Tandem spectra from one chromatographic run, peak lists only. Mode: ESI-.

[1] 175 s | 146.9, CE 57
over 20% at m/z 102.9; 87.9; 62.0.
5 to 20% at m/z 132.1; 123.9; 119.3; 116.8; 79.0; 77.8; 72.0; 71.9; 70.2; 55.3.

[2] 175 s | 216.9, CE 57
over 20% at m/z 216.9; 199.9; 116.9; 99.9; 97.0; 79.0.
5 to 20% at m/z 198.9; 175.8; 139.9; 118.5; 117.2; 105.9; 104.9; 103.9; 103.8; 97.5; 82.3; 57.9; 51.6.
up to 5% at m/z 194.0; 113.9.

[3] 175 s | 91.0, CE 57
over 20% at m/z 85.7; 72.3; 54.0; 50.4.

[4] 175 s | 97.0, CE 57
over 20% at m/z 79.0.
5 to 20% at m/z 97.0.
up to 5% at m/z 97.0.

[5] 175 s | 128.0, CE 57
over 20% at m/z 128.0.
5 to 20% at m/z 75.8; 55.4; 50.3.

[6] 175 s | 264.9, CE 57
over 20% at m/z 196.9; 152.9; 108.6; 79.0.
5 to 20% at m/z 142.7; 89.7; 60.0.

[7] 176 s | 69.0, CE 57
over 20% at m/z 69.0.
5 to 20% at m/z 67.1.

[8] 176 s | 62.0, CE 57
over 20% at m/z 62.0.
up to 5% at m/z 53.0.

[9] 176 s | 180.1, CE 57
over 20% at m/z 138.1.
5 to 20% at m/z 180.1; 79.0.
up to 5% at m/z 180.1; 179.9; 163.1; 142.2; 138.1; 137.1; 74.1; 66.0.

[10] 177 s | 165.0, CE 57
over 20% at m/z 97.0; 79.0.
up to 5% at m/z 80.8; 78.0; 73.9.

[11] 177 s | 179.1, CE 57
over 20% at m/z 137.1.
5 to 20% at m/z 179.1; 179.1; 178.8; 79.0; 77.3; 74.5.
up to 5% at m/z 159.5; 146.6; 93.6; 70.2; 69.7; 64.5; 51.1.

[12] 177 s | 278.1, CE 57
over 20% at m/z 97.0; 79.0.
5 to 20% at m/z 232.2; 134.3; 126.4; 109.7; 105.9; 103.4; 86.6; 53.0; 51.7.

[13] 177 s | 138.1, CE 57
over 20% at m/z 138.1; 134.8; 83.8.

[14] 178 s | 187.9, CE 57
over 20% at m/z 116.9; 115.9; 99.9.
5 to 20% at m/z 92.8; 77.8; 66.9; 66.6; 56.2; 54.9.

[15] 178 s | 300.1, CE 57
over 20% at m/z 180.1; 113.0; 97.0; 79.0; 70.8; 57.9; 56.3.

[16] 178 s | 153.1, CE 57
over 20% at m/z 153.1.
5 to 20% at m/z 113.9; 104.9; 94.8; 89.4; 76.6.
up to 5% at m/z 59.7.

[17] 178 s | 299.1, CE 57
over 20% at m/z 271.1; 241.3; 227.1; 227.0; 209.1; 171.1; 163.8; 92.4; 65.6; 56.0; 50.8.

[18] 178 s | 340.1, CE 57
over 20% at m/z 331.8; 312.1; 88.0; 77.9; 73.4.

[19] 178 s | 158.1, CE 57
over 20% at m/z 158.1; 103.1; 99.9; 88.1; 57.6; 54.1.

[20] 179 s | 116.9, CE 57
over 20% at m/z 116.9; 99.9.
up to 5% at m/z 116.9; 111.4; 100.9; 73.0; 66.0.

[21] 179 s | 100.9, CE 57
over 20% at m/z 100.9; 100.9; 94.5; 94.2; 87.1; 73.2; 69.7; 66.3.

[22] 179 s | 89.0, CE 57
over 20% at m/z 89.0; 77.7; 55.2; 54.0.

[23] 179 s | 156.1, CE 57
over 20% at m/z 156.1; 81.0; 71.0; 54.0.

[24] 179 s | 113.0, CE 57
over 20% at m/z 69.0.
up to 5% at m/z 113.0; 77.1; 62.3.

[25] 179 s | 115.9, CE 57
over 20% at m/z 115.9; 99.9.
5 to 20% at m/z 116.1; 75.8; 65.5.

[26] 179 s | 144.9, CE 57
over 20% at m/z 115.9; 96.8; 88.4; 87.1; 78.8; 63.1; 61.4.

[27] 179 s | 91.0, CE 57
over 20% at m/z 90.9; 88.0; 73.0; 69.9; 60.8; 54.9; 53.8; 51.2.

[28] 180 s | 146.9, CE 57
over 20% at m/z 62.0.
5 to 20% at m/z 102.9; 90.9; 89.9; 87.9; 69.8; 64.4.

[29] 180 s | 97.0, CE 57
over 20% at m/z 79.0.
5 to 20% at m/z 97.0.
up to 5% at m/z 97.0; 72.8; 53.1.

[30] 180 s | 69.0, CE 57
over 20% at m/z 69.0.
up to 5% at m/z 65.9; 62.9; 62.4; 61.9; 60.9; 59.1; 58.7; 57.9; 57.1; 56.4; 56.2; 55.6; 55.4; 55.3; 54.7; 52.6; 52.3; 50.7; 50.4.

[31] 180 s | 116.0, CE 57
over 20% at m/z 115.9; 99.9.
5 to 20% at m/z 116.1.
up to 5% at m/z 87.3; 78.5; 66.1; 57.9; 53.8; 50.8.

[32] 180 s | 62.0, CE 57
over 20% at m/z 62.0.
up to 5% at m/z 58.2.

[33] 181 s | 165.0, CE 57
over 20% at m/z 97.0; 79.0.
5 to 20% at m/z 158.5; 157.4; 104.9; 68.5.

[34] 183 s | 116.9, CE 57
over 20% at m/z 116.9; 99.9.
up to 5% at m/z 117.0; 116.9; 93.6; 83.1; 75.8; 73.0; 71.3; 65.8.

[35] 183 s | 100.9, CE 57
over 20% at m/z 100.9; 100.9; 60.7; 51.1.

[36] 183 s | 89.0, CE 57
over 20% at m/z 84.4; 81.1; 71.8.

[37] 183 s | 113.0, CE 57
over 20% at m/z 69.0.
up to 5% at m/z 113.3; 113.0.

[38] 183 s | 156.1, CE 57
over 20% at m/z 156.1; 156.1; 149.1; 134.2; 104.9.

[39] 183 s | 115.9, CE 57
over 20% at m/z 116.1; 115.9; 99.9.
5 to 20% at m/z 104.8; 93.6; 91.2; 63.4; 62.0.

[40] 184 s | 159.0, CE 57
over 20% at m/z 131.0; 103.0.
5 to 20% at m/z 154.7; 147.1; 92.1; 68.3; 65.0.

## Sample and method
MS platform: Thermo Q Exactive HF hybrid Orbitrap
Sample: run type: blank
Title: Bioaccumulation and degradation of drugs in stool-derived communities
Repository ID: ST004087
